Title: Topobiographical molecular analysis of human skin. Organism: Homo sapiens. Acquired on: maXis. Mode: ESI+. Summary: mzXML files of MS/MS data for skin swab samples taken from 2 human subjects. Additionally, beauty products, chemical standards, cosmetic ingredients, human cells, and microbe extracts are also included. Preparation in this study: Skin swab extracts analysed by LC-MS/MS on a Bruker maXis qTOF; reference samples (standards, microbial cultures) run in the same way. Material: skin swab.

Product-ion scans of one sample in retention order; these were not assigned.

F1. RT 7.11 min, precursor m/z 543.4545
|mass|Rel. Int.|
|---|---|
|102.069|29.3|
|113.060|26.1|
|119.087|23.9|
|133.088|23.9|
|162.143|22.8|
|163.079|27.2|
|166.088|27.2|
|177.109|23.9|
|245.131|25.0|
|276.156|27.2|
|296.194|22.8|
|337.106|60.9|
|349.777|28.3|
|371.795|25.0|
|468.261|27.2|
|495.399|23.9|
|501.809|27.2|
|512.866|25.0|
|513.830|26.1|
|523.370|23.9|
|525.375|25.0|
|534.885|100.0|
|535.383|53.3|
|535.886|39.1|
|537.363|39.1|
|540.438|48.9|
|540.884|25.0|
|541.460|30.4|

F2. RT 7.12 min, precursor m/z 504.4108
|mass|Rel. Int.|
|---|---|
|102.072|7.7|
|133.085|29.0|
|199.122|9.8|
|221.135|7.0|
|232.130|5.8|
|264.150|6.1|
|285.276|10.7|
|286.286|9.6|
|289.161|7.9|
|329.308|15.6|
|333.190|15.2|
|346.708|6.3|
|348.131|6.1|
|374.256|7.5|
|375.210|6.1|
|377.217|13.1|
|395.219|10.5|
|406.247|13.5|
|415.251|8.9|
|419.238|6.1|
|481.263|6.8|
|493.337|50.5|
|493.837|24.1|
|494.337|21.3|
|501.320|15.2|
|501.850|100.0|
|502.353|72.7|
|502.852|32.0|

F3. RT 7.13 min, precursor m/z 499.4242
|mass|Rel. Int.|
|---|---|
|133.085|10.0|
|177.112|9.6|
|221.134|4.5|
|222.140|3.5|
|265.161|4.1|
|285.278|6.9|
|295.693|4.1|
|305.756|4.4|
|329.306|3.9|
|333.186|3.5|
|349.767|3.1|
|372.283|3.1|
|384.236|3.9|
|384.731|4.0|
|392.751|7.1|
|393.244|4.9|
|395.230|5.5|
|482.338|5.9|
|482.845|6.5|
|490.857|100.0|
|491.360|49.6|
|491.861|17.9|
|492.362|6.7|
|493.336|36.8|
|493.833|19.4|
|494.339|3.9|
|494.846|3.3|
|497.418|3.9|

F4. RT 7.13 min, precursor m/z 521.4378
|mass|Rel. Int.|
|---|---|
|117.095|14.9|
|127.077|14.9|
|134.087|14.9|
|135.102|14.9|
|177.109|23.4|
|182.075|15.6|
|239.093|16.3|
|271.081|19.1|
|291.233|19.1|
|295.709|20.6|
|298.162|19.9|
|312.779|17.0|
|329.293|17.0|
|330.246|15.6|
|337.109|22.7|
|358.204|15.6|
|378.212|15.6|
|415.293|19.1|
|479.797|17.7|
|491.349|15.6|
|495.377|27.7|
|501.315|15.6|
|512.871|92.9|
|513.372|94.3|
|513.855|31.2|
|515.351|100.0|
|515.857|36.2|
|518.976|17.7|

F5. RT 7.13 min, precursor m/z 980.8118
|mass|Rel. Int.|
|---|---|
|107.086|60.6|
|143.086|66.6|
|171.070|66.6|
|232.119|57.6|
|264.228|60.6|
|271.061|57.6|
|285.155|72.7|
|365.690|60.6|
|413.262|57.6|
|451.083|60.6|
|481.357|72.7|
|490.306|66.6|
|509.230|57.6|
|519.257|57.6|
|672.082|60.6|
|675.472|57.6|
|742.024|57.6|
|963.685|100.0|
|964.680|39.4|
|978.561|60.6|
|978.617|57.6|

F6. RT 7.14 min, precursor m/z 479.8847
|mass|Rel. Int.|
|---|---|
|133.087|30.0|
|177.113|29.8|
|188.104|9.3|
|221.138|13.0|
|243.154|11.0|
|285.280|14.1|
|329.304|8.2|
|333.189|10.8|
|362.223|13.5|
|370.740|16.3|
|371.243|11.7|
|373.713|10.2|
|384.247|9.5|
|460.330|9.9|
|460.826|9.3|
|468.845|73.3|
|469.344|81.5|
|469.843|31.4|
|470.339|8.4|
|470.857|6.8|
|471.322|100.0|
|471.822|37.8|
|472.327|38.4|
|477.359|52.3|
|477.858|61.4|
|478.135|6.8|
|478.362|19.9|

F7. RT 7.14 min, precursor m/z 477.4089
|mass|Rel. Int.|
|---|---|
|127.147|3.5|
|133.086|18.3|
|177.111|19.5|
|221.140|4.6|
|254.142|4.5|
|274.183|6.3|
|276.157|5.0|
|286.705|4.5|
|295.693|4.5|
|327.761|3.6|
|329.298|4.1|
|333.188|3.8|
|362.220|5.3|
|370.736|15.8|
|373.212|6.0|
|437.240|3.6|
|457.326|3.8|
|459.278|4.0|
|460.339|4.4|
|460.842|3.8|
|468.845|100.0|
|469.347|62.7|
|469.850|14.9|
|470.354|7.2|
|471.320|55.3|
|471.823|23.7|
|472.323|12.1|
|472.831|3.9|

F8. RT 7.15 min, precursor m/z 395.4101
|mass|Rel. Int.|
|---|---|
|91.054|40.0|
|96.087|27.8|
|105.068|53.3|
|107.086|55.6|
|109.103|26.6|
|117.071|38.9|
|124.118|40.0|
|125.132|30.0|
|128.060|38.9|
|129.071|32.2|
|131.083|34.4|
|133.103|95.5|
|134.104|28.9|
|142.076|26.6|
|143.085|27.8|
|145.101|95.5|
|149.129|40.0|
|155.184|26.6|
|157.100|46.6|
|159.116|100.0|
|173.132|38.9|
|199.149|30.0|
|241.191|74.4|
|247.239|33.3|
|249.254|27.8|
|287.269|30.0|
|289.289|34.4|
|301.287|30.0|

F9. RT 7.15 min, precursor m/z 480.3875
|mass|Rel. Int.|
|---|---|
|133.087|12.2|
|177.113|7.4|
|213.164|7.6|
|221.136|6.2|
|254.142|14.7|
|276.149|6.2|
|298.677|7.6|
|308.726|7.8|
|329.307|7.6|
|333.189|9.6|
|370.738|13.1|
|371.738|7.3|
|373.207|9.3|
|373.719|7.4|
|375.199|6.9|
|460.835|6.9|
|468.848|55.4|
|469.349|51.4|
|469.849|31.1|
|470.348|6.7|
|471.321|100.0|
|471.826|59.4|
|472.328|21.6|
|472.818|14.9|
|477.356|20.5|
|477.858|29.1|
|478.366|7.4|
|478.866|11.4|

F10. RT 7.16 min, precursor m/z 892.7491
|mass|Rel. Int.|
|---|---|
|98.101|21.3|
|133.086|33.9|
|134.092|19.7|
|167.087|18.9|
|175.093|20.5|
|177.111|48.0|
|178.111|17.3|
|209.117|18.9|
|210.104|18.1|
|219.117|26.0|
|241.249|17.3|
|265.155|18.1|
|285.271|22.8|
|309.018|17.3|
|309.188|19.7|
|329.306|41.7|
|333.180|18.9|
|381.177|18.1|
|478.205|20.5|
|598.203|19.7|
|630.902|18.9|
|657.514|18.9|
|742.556|20.5|
|811.612|22.8|
|875.489|18.1|
|875.628|100.0|
|876.630|78.7|
|877.637|23.6|

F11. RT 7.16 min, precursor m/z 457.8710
|mass|Rel. Int.|
|---|---|
|133.086|21.1|
|134.090|12.1|
|161.112|7.9|
|166.092|9.1|
|177.112|7.9|
|191.176|8.5|
|195.122|8.1|
|221.140|7.9|
|254.140|9.3|
|276.159|9.5|
|340.206|13.6|
|351.198|27.5|
|351.253|6.9|
|351.707|13.2|
|362.214|8.3|
|371.236|7.5|
|419.222|9.7|
|438.324|8.3|
|439.325|7.9|
|446.832|70.9|
|447.335|60.3|
|447.833|19.2|
|449.310|100.0|
|449.813|63.0|
|450.311|13.8|
|455.348|34.2|
|455.849|23.1|
|456.343|12.6|

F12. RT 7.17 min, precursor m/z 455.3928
|mass|Rel. Int.|
|---|---|
|102.066|8.1|
|133.085|11.5|
|177.114|5.0|
|197.229|5.4|
|205.009|5.1|
|221.140|8.1|
|232.129|7.2|
|243.148|5.4|
|265.167|7.8|
|285.277|7.6|
|298.171|4.8|
|333.184|7.0|
|340.209|17.3|
|340.710|8.7|
|348.728|14.1|
|351.202|12.6|
|352.204|6.1|
|438.317|7.3|
|438.822|10.9|
|446.834|100.0|
|447.336|60.2|
|447.834|22.7|
|447.877|7.0|
|448.331|11.0|
|448.777|5.0|
|449.309|61.3|
|449.812|40.6|
|450.307|12.9|
